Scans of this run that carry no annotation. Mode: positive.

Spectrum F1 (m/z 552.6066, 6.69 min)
strong (>30%): 296.3199 552.6061
medium (5-30%): 297.3235 300.3145 534.5947
weak (<5%): 282.3030 535.5988 550.5913

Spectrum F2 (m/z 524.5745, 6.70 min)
strong (>30%): 268.2868 296.3198 522.5942 524.5742
medium (5-30%): 269.2903 297.3231 506.5627
weak (<5%): 272.2822 300.3153 507.5664

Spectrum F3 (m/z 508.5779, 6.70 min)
strong (>30%): 508.5780
medium (5-30%): 254.2698
weak (<5%): 256.2483 256.2869 268.2858 284.2815 284.3197 296.3202 492.5466 506.5623

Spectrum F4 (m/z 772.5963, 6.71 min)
strong (>30%): 274.2401 275.2241 292.2513 300.2780 574.5183 592.5278
medium (5-30%): 184.0546 257.2122 575.5222 593.5312

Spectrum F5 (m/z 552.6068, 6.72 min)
strong (>30%): 296.3199 552.6059
medium (5-30%): 297.3233 300.3152 534.5955
weak (<5%): 282.3034 535.5980

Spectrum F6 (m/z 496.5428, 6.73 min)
strong (>30%): 268.2872 494.5627 496.5419
medium (5-30%): 240.2536 269.2899 296.3201 435.4503 478.5302
weak (<5%): 272.2812 297.3236

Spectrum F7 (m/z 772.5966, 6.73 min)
strong (>30%): 274.2407 275.2244 292.2524 300.2781 574.5180 592.5294
medium (5-30%): 257.2129 280.2502 301.2820 575.5204

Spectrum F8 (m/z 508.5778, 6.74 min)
strong (>30%): 508.5787
weak (<5%): 254.2699 256.2496 256.2853 268.2878 282.3036 284.3183 296.3200 492.5455 506.5653

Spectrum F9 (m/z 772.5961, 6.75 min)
strong (>30%): 274.2408 275.2246 292.2512 300.2784 574.5179 592.5281
medium (5-30%): 257.2134 301.2819 556.5056 575.5225

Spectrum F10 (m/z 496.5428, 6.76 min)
strong (>30%): 268.2862 494.5621 496.5421
medium (5-30%): 240.2534 269.2888 296.3201 435.4509 478.5302
weak (<5%): 297.3239

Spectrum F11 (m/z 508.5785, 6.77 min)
strong (>30%): 508.5781
weak (<5%): 254.2714 256.2510 256.2835 268.2865 282.3019 284.3191 296.3199 492.5477 506.5651

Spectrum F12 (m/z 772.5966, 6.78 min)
strong (>30%): 275.2250 292.2516 300.2781 574.5161 592.5283
medium (5-30%): 184.0543 257.2121 274.2401 301.2811 575.5195

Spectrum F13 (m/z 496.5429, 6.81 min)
strong (>30%): 268.2864 494.5623 496.5425
medium (5-30%): 240.2537 269.2897 296.3203 435.4512 478.5318
weak (<5%): 297.3229

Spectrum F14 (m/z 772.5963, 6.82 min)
strong (>30%): 184.0554 275.2244 292.2521 300.2785 574.5161 592.5285
medium (5-30%): 257.2117 274.2398 280.2515 301.2813

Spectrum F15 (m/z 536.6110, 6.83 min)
strong (>30%): 536.6111
weak (<5%): 239.2213 267.2540 282.3026 284.3185 296.3195 520.5780 533.4637 534.4676 534.5948

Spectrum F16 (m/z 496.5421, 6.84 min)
strong (>30%): 268.2871 494.5633 496.5422
medium (5-30%): 240.2544 269.2901 296.3201 478.5339

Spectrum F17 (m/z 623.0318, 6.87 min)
strong (>30%): 477.9850 540.0037 623.0311
medium (5-30%): 331.9446 393.9648 413.9695 415.9668 455.9832 475.9897 558.0145

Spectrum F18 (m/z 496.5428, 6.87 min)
strong (>30%): 268.2869 494.5624 496.5426
medium (5-30%): 240.2533 269.2911 296.3197 478.5312
weak (<5%): 297.3233

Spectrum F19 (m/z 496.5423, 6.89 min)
strong (>30%): 268.2869 494.5624 496.5418
medium (5-30%): 240.2540 269.2906 296.3204 478.5313
weak (<5%): 479.5334

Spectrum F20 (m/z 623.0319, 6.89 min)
strong (>30%): 477.9858 540.0044 623.0320
medium (5-30%): 331.9438 393.9651 413.9703 415.9655 455.9835 475.9901 558.0151

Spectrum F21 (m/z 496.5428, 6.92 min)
strong (>30%): 494.5626 496.5420
medium (5-30%): 240.2536 268.2863 269.2901 296.3205 478.5292

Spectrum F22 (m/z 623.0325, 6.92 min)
strong (>30%): 477.9854 540.0039 623.0314
medium (5-30%): 331.9435 393.9636 413.9700 415.9665 455.9833 475.9908 558.0148

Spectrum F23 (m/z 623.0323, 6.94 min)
strong (>30%): 477.9855 540.0042 623.0322
medium (5-30%): 331.9445 393.9639 413.9712 415.9674 455.9818 475.9900 558.0163

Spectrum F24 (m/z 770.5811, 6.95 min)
strong (>30%): 290.2352 308.2467 572.5024 590.5139
medium (5-30%): 181.1390 278.2364 291.2336 300.2790 376.3134 591.5159

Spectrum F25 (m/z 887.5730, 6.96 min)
strong (>30%): 575.2634 885.5574 887.5698
medium (5-30%): 515.2421 516.2448 547.2725 576.2670 577.2726 869.5610
weak (<5%): 473.2276

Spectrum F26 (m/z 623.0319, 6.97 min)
strong (>30%): 477.9859 540.0041 623.0317
medium (5-30%): 331.9448 393.9643 413.9709 415.9662 455.9827 475.9897 558.0159

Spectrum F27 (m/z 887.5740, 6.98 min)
strong (>30%): 575.2648 576.2667 885.5571 887.5731
medium (5-30%): 473.2335 515.2409 516.2475 547.2690 577.2721 869.5631

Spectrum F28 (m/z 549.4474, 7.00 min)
strong (>30%): 296.3199
medium (5-30%): 297.3235 300.3148 534.5951 549.4472
weak (<5%): 535.5991

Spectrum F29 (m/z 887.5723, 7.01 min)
strong (>30%): 575.2632 576.2685 885.5574 887.5702
medium (5-30%): 473.2287 515.2427 516.2445 547.2678 577.2681 869.5661

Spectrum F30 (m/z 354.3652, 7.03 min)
strong (>30%): 284.2832 354.3646
weak (<5%): 88.0454 102.0627 285.2868 312.3155

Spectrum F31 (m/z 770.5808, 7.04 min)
strong (>30%): 278.2354 290.2360 308.2481 572.5065 590.5113
medium (5-30%): 184.0539 291.2332 300.2781 376.3141 591.5160

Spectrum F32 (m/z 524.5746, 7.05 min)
strong (>30%): 268.2870 296.3199 522.5950 524.5741
medium (5-30%): 269.2904 297.3236 506.5630
weak (<5%): 272.2822 300.3148 507.5666

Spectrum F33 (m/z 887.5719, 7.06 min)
strong (>30%): 575.2642 885.5563 887.5698
medium (5-30%): 515.2421 516.2438 547.2678 576.2667 577.2709 869.5636

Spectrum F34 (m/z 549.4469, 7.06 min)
strong (>30%): 296.3200
medium (5-30%): 297.3230 300.3148 534.5953
weak (<5%): 282.3038 535.5976

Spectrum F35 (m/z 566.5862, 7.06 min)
strong (>30%): 267.2550 375.2444 566.5864
medium (5-30%): 123.0915 151.0898 268.2572 296.3192 300.3135 310.2995 564.6060

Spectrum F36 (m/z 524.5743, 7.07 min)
strong (>30%): 268.2869 296.3201 522.5945 524.5740
medium (5-30%): 269.2903 297.3232 506.5630
weak (<5%): 272.2820 300.3152 507.5677

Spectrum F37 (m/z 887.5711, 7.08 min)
strong (>30%): 575.2638 885.5577 887.5696
medium (5-30%): 515.2409 516.2455 547.2683 576.2661 577.2667
weak (<5%): 869.5548

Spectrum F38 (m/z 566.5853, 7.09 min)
strong (>30%): 267.2551 296.3215 310.3008 375.2457 566.5848
medium (5-30%): 151.0891 268.2592 282.2681 300.3170 564.5977

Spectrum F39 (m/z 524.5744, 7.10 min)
strong (>30%): 268.2868 296.3202 522.5950 524.5743
medium (5-30%): 269.2903 297.3234 506.5627
weak (<5%): 272.2820 300.3155 507.5661

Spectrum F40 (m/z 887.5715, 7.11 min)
strong (>30%): 575.2637 885.5574 887.5680
medium (5-30%): 515.2441 576.2676 577.2673
weak (<5%): 473.2304 869.5603 885.7076

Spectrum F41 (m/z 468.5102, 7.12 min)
strong (>30%): 296.3206 466.5305 468.5107
medium (5-30%): 212.2207 240.2551 268.2865 297.3211 450.4983 465.4079 466.4147

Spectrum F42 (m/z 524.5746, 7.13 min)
strong (>30%): 268.2871 296.3199 522.5948 524.5744
medium (5-30%): 269.2903 297.3233 506.5633
weak (<5%): 272.2823 300.3154 507.5661

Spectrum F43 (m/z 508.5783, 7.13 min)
strong (>30%): 508.5782
weak (<5%): 254.2707 256.2487 256.2858 268.2865 282.3038 284.2840 284.3186 296.3206 492.5461

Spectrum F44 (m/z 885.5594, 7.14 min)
strong (>30%): 575.2626 885.5564
medium (5-30%): 515.2419 576.2659
weak (<5%): 473.2307 516.2477 547.2736 593.2725 825.5323 883.6332

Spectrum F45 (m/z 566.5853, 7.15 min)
strong (>30%): 267.2542 282.2660 296.3196 310.3001 566.5858
medium (5-30%): 268.2578 300.3123 312.3144 548.5762 564.6089

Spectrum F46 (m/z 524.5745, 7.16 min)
strong (>30%): 268.2870 296.3201 522.5947 524.5741
medium (5-30%): 269.2904 297.3232 506.5637
weak (<5%): 272.2821 300.3155 507.5664

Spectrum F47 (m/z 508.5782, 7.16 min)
strong (>30%): 508.5785
weak (<5%): 254.2724 256.2509 256.2854 268.2874 282.3032 284.2816 284.3188 296.3184 492.5446

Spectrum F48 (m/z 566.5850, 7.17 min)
strong (>30%): 267.2547 282.2670 296.3189 310.3002 566.5864
medium (5-30%): 268.2583 300.3166 311.3019 312.3156 564.6072

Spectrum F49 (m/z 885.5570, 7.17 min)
strong (>30%): 885.5580
medium (5-30%): 515.2418 575.2664 576.2697 883.6230
weak (<5%): 547.2673 592.2675 593.2733 594.2891 882.6297

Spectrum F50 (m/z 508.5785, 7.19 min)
strong (>30%): 508.5788
weak (<5%): 254.2709 256.2488 256.2845 268.2882 284.2828 284.3193 296.3208 492.5474 506.5614

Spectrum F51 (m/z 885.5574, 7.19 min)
strong (>30%): 885.5572
medium (5-30%): 575.2630 576.2687 593.2703 883.6481
weak (<5%): 515.2461 592.2665 825.5372 827.5526 882.6223

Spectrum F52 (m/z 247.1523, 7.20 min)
strong (>30%): 124.0614
medium (5-30%): 107.0327 125.0642 148.0640 165.0915
weak (<5%): 149.0692

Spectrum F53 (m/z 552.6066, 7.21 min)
strong (>30%): 296.3202 552.6069
medium (5-30%): 297.3235 300.3155 534.5958
weak (<5%): 282.3040 535.5992

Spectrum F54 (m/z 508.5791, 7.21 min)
strong (>30%): 508.5789
weak (<5%): 254.2710 256.2493 256.2852 268.2870 282.3020 284.3198 296.3194 415.4235 492.5501

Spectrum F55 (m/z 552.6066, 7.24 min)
strong (>30%): 296.3202 552.6065
medium (5-30%): 297.3235 300.3153 534.5958
weak (<5%): 282.3034 535.5995

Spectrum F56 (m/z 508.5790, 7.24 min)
strong (>30%): 508.5790
weak (<5%): 121.0761 135.0923 254.2709 256.2878 268.2862 284.3192 296.3200 492.5486 506.5646

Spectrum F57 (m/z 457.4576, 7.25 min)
strong (>30%): 95.0560 109.0735 403.4221
medium (5-30%): 67.0206 81.0380 97.0724 123.0916 137.1086 411.3575 454.4941

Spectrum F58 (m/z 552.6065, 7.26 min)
strong (>30%): 296.3201 552.6064
medium (5-30%): 297.3235 300.3155 534.5954
weak (<5%): 282.3034 535.5995

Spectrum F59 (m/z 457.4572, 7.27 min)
strong (>30%): 81.0386 95.0567 109.0739
medium (5-30%): 83.0537 97.0726 111.0903 113.0692 123.0916 137.1084 403.4211

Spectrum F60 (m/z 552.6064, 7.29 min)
strong (>30%): 296.3201 552.6066
medium (5-30%): 297.3236 300.3153 534.5959
weak (<5%): 282.3038 535.5989

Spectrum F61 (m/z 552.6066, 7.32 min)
strong (>30%): 296.3201 552.6064
medium (5-30%): 297.3238 300.3149 534.5958
weak (<5%): 282.3031 535.5993

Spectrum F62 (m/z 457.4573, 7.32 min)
strong (>30%): 81.0383 95.0564 109.0737 123.0911
medium (5-30%): 67.0203 97.0725 111.0901 113.0690 137.1084 403.4220

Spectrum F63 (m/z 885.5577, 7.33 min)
strong (>30%): 885.5564
medium (5-30%): 437.1880 575.2648
weak (<5%): 438.1907 515.2430 547.2671 576.2658 593.2725 825.5344 883.6045

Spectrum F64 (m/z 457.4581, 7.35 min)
strong (>30%): 81.0390 95.0561 109.0740
medium (5-30%): 97.0720 111.0912 113.0699 123.0922 137.1077 165.1433 403.4237

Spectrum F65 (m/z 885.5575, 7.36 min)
strong (>30%): 885.5566
medium (5-30%): 437.1904 547.2724 575.2646 576.2670
weak (<5%): 438.1870 593.2758 722.6331 825.5326 826.5302

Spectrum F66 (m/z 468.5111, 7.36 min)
strong (>30%): 212.2200 296.3195 466.5317 468.5099
medium (5-30%): 240.2522 268.2857 297.3221 450.4967
weak (<5%): 213.2234 241.2534

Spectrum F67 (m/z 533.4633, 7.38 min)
strong (>30%): 533.4631
medium (5-30%): 284.3173 490.4546 531.4446
weak (<5%): 191.0856 268.2910 282.3042 296.3199 488.4416 491.4598

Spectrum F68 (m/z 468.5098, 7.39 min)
strong (>30%): 212.2200 466.5310 468.5103
medium (5-30%): 240.2545 268.2884 296.3196 297.3247 450.5006
weak (<5%): 213.2243 451.5025

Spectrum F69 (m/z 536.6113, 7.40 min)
strong (>30%): 536.6108
medium (5-30%): 533.4636 534.4665
weak (<5%): 282.3035 284.3189 285.3214 296.3193 490.4544 520.5782 534.5950

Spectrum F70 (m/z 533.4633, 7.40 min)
strong (>30%): 533.4631
medium (5-30%): 284.3195 531.4446
weak (<5%): 191.0847 282.3030 285.3236 296.3207 490.4551 491.4592 531.3867

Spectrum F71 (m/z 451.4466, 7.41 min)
strong (>30%): 187.0182 187.0585
medium (5-30%): 95.0552 109.0726 121.0749 135.0935 142.1358 149.1087 449.1938 449.3700

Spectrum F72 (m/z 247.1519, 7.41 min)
strong (>30%): 124.0614
medium (5-30%): 107.0329 125.0630 148.0652 165.0951

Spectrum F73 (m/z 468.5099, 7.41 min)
strong (>30%): 296.3204 466.5309 468.5091
medium (5-30%): 212.2202 240.2529 268.2872 450.5002
weak (<5%): 241.2561 269.2880 297.3244

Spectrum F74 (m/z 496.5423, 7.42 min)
strong (>30%): 494.5627 496.5424
medium (5-30%): 240.2540 268.2866 269.2892 296.3200 478.5320

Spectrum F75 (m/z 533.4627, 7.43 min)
strong (>30%): 533.4629
medium (5-30%): 284.3191 531.4457
weak (<5%): 191.0863 282.3048 285.3218 296.3203 490.4542 491.4552 531.3928

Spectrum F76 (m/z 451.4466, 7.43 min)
strong (>30%): 187.0174
medium (5-30%): 85.0694 93.0385 95.0562 109.0726 135.0930 205.0295 432.4136 449.1984 449.3718

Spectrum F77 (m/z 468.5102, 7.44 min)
strong (>30%): 212.2198 466.5307 468.5103
medium (5-30%): 240.2528 268.2873 296.3194 450.5000
weak (<5%): 216.2140 241.2573 300.3156

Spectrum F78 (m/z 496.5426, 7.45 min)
strong (>30%): 268.2863 494.5629 496.5424
medium (5-30%): 240.2539 269.2901 296.3198 478.5298

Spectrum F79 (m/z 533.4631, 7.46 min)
strong (>30%): 533.4628
medium (5-30%): 284.3190 531.4456
weak (<5%): 191.0858 282.3051 285.3225 296.3195 490.4562 491.4589 520.5738

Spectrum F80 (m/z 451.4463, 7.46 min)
strong (>30%): 187.0178
medium (5-30%): 81.0400 95.0569 121.0741 135.0929 188.0200 352.3868 430.4275 449.1974 449.3697

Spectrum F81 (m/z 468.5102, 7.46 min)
strong (>30%): 466.5295 468.5109
medium (5-30%): 212.2211 213.2234 240.2528 268.2862 296.3202 297.3232 450.4988
weak (<5%): 241.2582

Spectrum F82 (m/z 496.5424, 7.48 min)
strong (>30%): 494.5630 496.5429
medium (5-30%): 240.2538 268.2870 269.2909 296.3196 478.5314

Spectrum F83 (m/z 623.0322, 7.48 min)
strong (>30%): 477.9845 540.0040 623.0323
medium (5-30%): 393.9637 413.9711 415.9670 455.9828 475.9906 541.0076 558.0154

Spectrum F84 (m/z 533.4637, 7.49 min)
strong (>30%): 533.4636
medium (5-30%): 282.3047 284.3190 531.4429
weak (<5%): 191.0842 285.3228 296.3212 490.4585 491.4577 531.3833

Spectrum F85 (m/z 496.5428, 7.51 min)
strong (>30%): 494.5628 496.5425
medium (5-30%): 240.2546 268.2868 269.2908 296.3201 478.5304

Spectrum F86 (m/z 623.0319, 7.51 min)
strong (>30%): 477.9849 540.0035 558.0154 623.0314
medium (5-30%): 393.9622 413.9728 415.9656 455.9836 475.9895 541.0050

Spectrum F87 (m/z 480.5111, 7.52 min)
strong (>30%): 480.5124
medium (5-30%): 256.2494
weak (<5%): 195.1174 228.2175 228.2548 268.2892 284.2815 296.3187 464.5143 477.4178

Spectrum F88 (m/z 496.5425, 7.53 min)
strong (>30%): 268.2872 494.5626 496.5424
medium (5-30%): 240.2533 269.2914 296.3201 478.5305
weak (<5%): 297.3225

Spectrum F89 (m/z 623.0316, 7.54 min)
strong (>30%): 477.9862 540.0043 623.0308
medium (5-30%): 393.9638 413.9720 415.9654 455.9817 475.9911 541.0072 558.0165

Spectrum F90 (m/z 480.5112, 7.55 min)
strong (>30%): 480.5114
medium (5-30%): 256.2491
weak (<5%): 95.0579 195.1166 226.2366 228.2163 256.2838 284.2809 352.3860 464.5174

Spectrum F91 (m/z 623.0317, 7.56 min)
strong (>30%): 477.9852 540.0038 558.0157 623.0320
medium (5-30%): 393.9642 413.9700 415.9653 455.9837 475.9896 541.0041

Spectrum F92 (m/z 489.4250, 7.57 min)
strong (>30%): 487.4073 489.4228

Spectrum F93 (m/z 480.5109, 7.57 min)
strong (>30%): 480.5113
medium (5-30%): 256.2522
weak (<5%): 228.2161 228.2552 254.2676 256.2870 284.2831 284.3166 296.3205 464.5116

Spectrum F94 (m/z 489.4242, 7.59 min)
strong (>30%): 487.4093 489.4239

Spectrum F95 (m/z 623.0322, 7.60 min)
strong (>30%): 477.9853 540.0042 623.0320
medium (5-30%): 351.9514 393.9641 413.9718 415.9682 455.9817 475.9905 558.0147

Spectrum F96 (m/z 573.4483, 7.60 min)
strong (>30%): 317.1986 573.4473
medium (5-30%): 318.1983 570.6024 571.4263 571.4722
weak (<5%): 123.0920 195.0790 473.3552 570.5279

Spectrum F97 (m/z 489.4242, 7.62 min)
strong (>30%): 487.4075 489.4234

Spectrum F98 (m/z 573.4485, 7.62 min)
strong (>30%): 317.1983 573.4484
medium (5-30%): 318.2028 319.2072 411.3561 570.6069 571.4349 571.4671
weak (<5%): 570.4893 570.5584

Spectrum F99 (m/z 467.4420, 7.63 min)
strong (>30%): 212.2202 240.2548 268.2881 296.3205 450.4995
medium (5-30%): 109.0746 133.0769 135.0935 297.3226 465.4120

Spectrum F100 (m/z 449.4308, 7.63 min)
strong (>30%): 428.4194 429.4236
medium (5-30%): 97.0724 109.0727 430.3928 430.4326 446.4275 447.2897 447.3564 447.4290

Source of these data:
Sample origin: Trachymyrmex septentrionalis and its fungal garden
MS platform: impact HD
Sample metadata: latitude and longitude as deposited: 39.71 N, 74.66 W; extract: dichloromethane:methanol 2:1; material: fungus garden
Data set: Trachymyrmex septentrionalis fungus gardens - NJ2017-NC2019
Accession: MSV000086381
